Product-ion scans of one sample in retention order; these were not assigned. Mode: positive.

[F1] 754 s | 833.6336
833.6283:1.000 / 831.6053:0.127 / 434.8544:0.012 / 158.9010:0.011 / 122.9780:0.011 / 85.1212:0.011 / 437.1012:0.011 / 157.9326:0.010 / 237.0057:0.010 / 368.0337:0.010 / 496.4125:0.010

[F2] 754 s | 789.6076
789.6026:1.000 / 243.0525:0.012 / 276.1080:0.011 / 263.0788:0.011 / 545.3699:0.011 / 361.8884:0.011 / 370.2055:0.011 / 242.0014:0.011 / 208.0413:0.011 / 172.9368:0.010 / 75.0690:0.010 / 149.8855:0.010 / 64.0168:0.009

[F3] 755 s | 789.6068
789.6027:1.000 / 737.5125:0.010 / 161.0163:0.010 / 203.0026:0.009 / 119.1561:0.009 / 76.8845:0.009 / 61.0094:0.009 / 449.7976:0.009 / 158.9484:0.009 / 212.9837:0.009 / 76.9949:0.008 / 190.8174:0.008 / 58.9061:0.008

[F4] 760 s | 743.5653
743.5602:1.000 / 741.5472:0.159 / 542.3715:0.011

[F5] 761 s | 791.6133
791.6107:1.000 / 789.6039:0.765

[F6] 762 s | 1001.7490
1001.7391:1.000 / 701.4791:0.182 / 702.4662:0.055 / 741.5560:0.029 / 808.4780:0.028 / 985.8843:0.020 / 238.8685:0.020 / 604.0814:0.019 / 529.0241:0.019 / 705.7811:0.018 / 219.7992:0.018 / 299.2164:0.017 / 90.8905:0.017 / 276.0442:0.017 / 251.8918:0.017 / 117.9488:0.016 / 55.0206:0.015

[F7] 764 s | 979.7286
979.7224:1.000 / 978.1237:0.048 / 349.0960:0.027 / 415.4835:0.027 / 112.9483:0.026 / 213.7907:0.026 / 480.9079:0.026 / 107.9521:0.024 / 84.9291:0.023 / 591.2377:0.023 / 181.2282:0.022 / 954.7150:0.022 / 677.0260:0.022 / 71.0045:0.022 / 163.9136:0.021 / 157.9780:0.021 / 68.0722:0.021 / 64.0533:0.021 / 172.9935:0.020 / 109.1289:0.020 / 87.9923:0.019 / 69.9996:0.019

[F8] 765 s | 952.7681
309.2774:1.000 / 227.1999:0.435 / 307.2613:0.230 / 323.2583:0.135 / 294.3325:0.105 / 171.0539:0.092 / 844.3762:0.073 / 561.6553:0.069 / 518.5238:0.069 / 146.0734:0.068 / 317.0683:0.066 / 403.2892:0.065 / 331.0262:0.065 / 73.9299:0.064 / 574.8323:0.063 / 66.9983:0.063 / 255.7255:0.063 / 221.2750:0.061 / 729.4299:0.058 / 133.0865:0.057 / 93.0113:0.057 / 130.1322:0.057 / 56.0375:0.054 / 76.0730:0.053 / 53.9475:0.046

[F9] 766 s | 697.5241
697.5207:1.000

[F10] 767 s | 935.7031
935.6974:1.000 / 935.8546:0.046 / 935.9314:0.038

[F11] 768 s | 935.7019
935.6967:1.000 / 935.8552:0.041 / 935.9307:0.037

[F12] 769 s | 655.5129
655.5099:1.000

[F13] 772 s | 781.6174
481.3484:1.000 / 482.3521:0.283 / 485.3069:0.094 / 486.3137:0.020 / 161.9648:0.012 / 397.8977:0.011 / 234.2768:0.011 / 385.7285:0.010 / 71.9694:0.010

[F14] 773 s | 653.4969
653.4945:1.000

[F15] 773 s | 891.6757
891.6718:1.000 / 891.8879:0.030 / 891.8255:0.030

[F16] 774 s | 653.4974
653.4941:1.000 / 453.3162:0.015 / 454.3177:0.006 / 425.2878:0.005

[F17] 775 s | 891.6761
891.6712:1.000

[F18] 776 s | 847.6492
847.6457:1.000 / 847.8472:0.028

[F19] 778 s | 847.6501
847.6459:1.000 / 847.8473:0.039 / 847.7852:0.037

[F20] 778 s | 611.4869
611.4833:1.000 / 531.3849:0.006

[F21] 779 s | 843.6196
843.6129:1.000 / 643.4301:0.016 / 615.4049:0.009 / 292.8254:0.008 / 363.8395:0.008 / 510.7066:0.008 / 791.9482:0.007 / 388.1946:0.007 / 576.5878:0.007 / 618.2266:0.007 / 145.1657:0.007 / 79.9580:0.007 / 350.7719:0.007 / 149.9938:0.007 / 201.1830:0.007 / 181.0322:0.007 / 216.1421:0.006 / 66.9824:0.006 / 359.0997:0.006 / 666.4648:0.006 / 196.1306:0.006

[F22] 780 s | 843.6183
843.6132:1.000 / 643.4276:0.018 / 644.4361:0.017 / 615.4060:0.014 / 629.9120:0.012 / 445.4148:0.009 / 508.7249:0.008 / 85.8692:0.008 / 629.3004:0.008 / 331.1217:0.008 / 156.9576:0.008 / 201.2196:0.008 / 139.0477:0.007 / 693.3115:0.007

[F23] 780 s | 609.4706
609.4683:1.000 / 531.3857:0.006

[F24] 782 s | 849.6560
849.6516:1.000 / 847.6447:0.841

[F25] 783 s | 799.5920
799.5918:1.000 / 601.4096:0.213 / 461.1487:0.154 / 623.6630:0.149 / 507.0909:0.149 / 113.9954:0.149 / 289.1441:0.143 / 139.8366:0.137 / 370.3692:0.132 / 149.9880:0.127

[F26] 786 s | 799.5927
799.5882:1.000 / 599.4113:0.026 / 571.3788:0.024 / 600.4136:0.019 / 572.3843:0.018 / 601.4088:0.005

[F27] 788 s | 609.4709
609.4683:1.000 / 409.2914:0.113 / 410.2947:0.026

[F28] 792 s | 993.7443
993.7375:1.000 / 991.7145:0.029 / 600.0079:0.008 / 602.9151:0.007 / 801.4680:0.007 / 708.0381:0.007 / 85.9396:0.007 / 562.2514:0.007 / 58.8998:0.007 / 416.9799:0.007 / 613.7295:0.007 / 482.5411:0.007 / 197.8413:0.007 / 404.2318:0.007 / 113.8605:0.006 / 170.0348:0.006 / 484.8512:0.006 / 97.9154:0.006 / 112.0306:0.006 / 418.2419:0.006 / 119.0800:0.006

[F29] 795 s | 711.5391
711.5355:1.000 / 483.3282:0.015 / 511.3565:0.013 / 484.3294:0.006

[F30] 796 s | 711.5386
711.5359:1.000 / 511.3609:0.008 / 483.3304:0.007

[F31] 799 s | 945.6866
945.6803:1.000 / 195.9410:0.020 / 70.9708:0.019 / 176.0390:0.019 / 291.8397:0.019 / 88.9784:0.018 / 145.0465:0.018 / 95.0062:0.018 / 635.0084:0.018 / 695.3942:0.017 / 777.7753:0.017 / 819.7064:0.017 / 391.2683:0.017 / 417.4741:0.016 / 262.7563:0.016 / 422.9251:0.016 / 392.1710:0.016 / 922.7476:0.016 / 125.9232:0.016 / 118.0199:0.015 / 112.9813:0.015 / 115.9502:0.015 / 463.1707:0.015 / 934.4193:0.015 / 190.9707:0.015 / 65.0713:0.014 / 322.2420:0.014

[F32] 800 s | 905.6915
905.6862:1.000 / 905.8378:0.043 / 905.9094:0.035

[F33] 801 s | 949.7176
949.7112:1.000 / 114.8688:0.033 / 947.2182:0.030 / 72.9360:0.025 / 777.6838:0.025 / 85.1031:0.024 / 179.1613:0.023 / 762.3288:0.023 / 582.3510:0.022 / 218.8349:0.022 / 696.1670:0.022 / 556.0448:0.021 / 87.0400:0.021 / 272.9526:0.021 / 586.8003:0.021 / 228.8882:0.021 / 197.1967:0.021 / 158.1328:0.020 / 248.1222:0.020

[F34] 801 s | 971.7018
971.6965:1.000 / 971.8679:0.035 / 971.9425:0.034

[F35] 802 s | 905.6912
905.6865:1.000 / 905.8389:0.039 / 905.9100:0.031

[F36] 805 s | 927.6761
927.6704:1.000 / 885.3541:0.009 / 199.0508:0.009 / 245.9790:0.008 / 359.3698:0.008 / 336.1670:0.008 / 107.9258:0.008 / 73.0552:0.007

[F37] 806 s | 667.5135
667.5095:1.000 / 439.3000:0.046 / 469.3361:0.042 / 467.3350:0.026 / 441.3085:0.026 / 468.3355:0.023 / 295.6948:0.019 / 256.9482:0.018 / 253.7246:0.017 / 593.9772:0.017 / 65.0691:0.017 / 56.8902:0.017 / 170.9878:0.016 / 138.9799:0.016 / 96.9090:0.016 / 101.9719:0.016 / 628.4064:0.015 / 244.1429:0.015 / 208.7937:0.015 / 105.0141:0.015 / 214.0886:0.014 / 85.8708:0.014 / 52.0321:0.013 / 54.0735:0.013

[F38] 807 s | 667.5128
667.5096:1.000 / 589.4235:0.026 / 518.0413:0.018 / 224.2310:0.018 / 76.9073:0.017 / 439.2997:0.017 / 147.1609:0.017 / 85.9288:0.016 / 87.8789:0.015 / 264.7105:0.015

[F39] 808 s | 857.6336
857.6296:1.000 / 857.8351:0.035 / 857.7714:0.033

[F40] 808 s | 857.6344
857.6295:1.000 / 857.7696:0.040 / 857.8350:0.040

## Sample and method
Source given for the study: environmental samples
Mass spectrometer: LTQ Orbitrap Elite
Sample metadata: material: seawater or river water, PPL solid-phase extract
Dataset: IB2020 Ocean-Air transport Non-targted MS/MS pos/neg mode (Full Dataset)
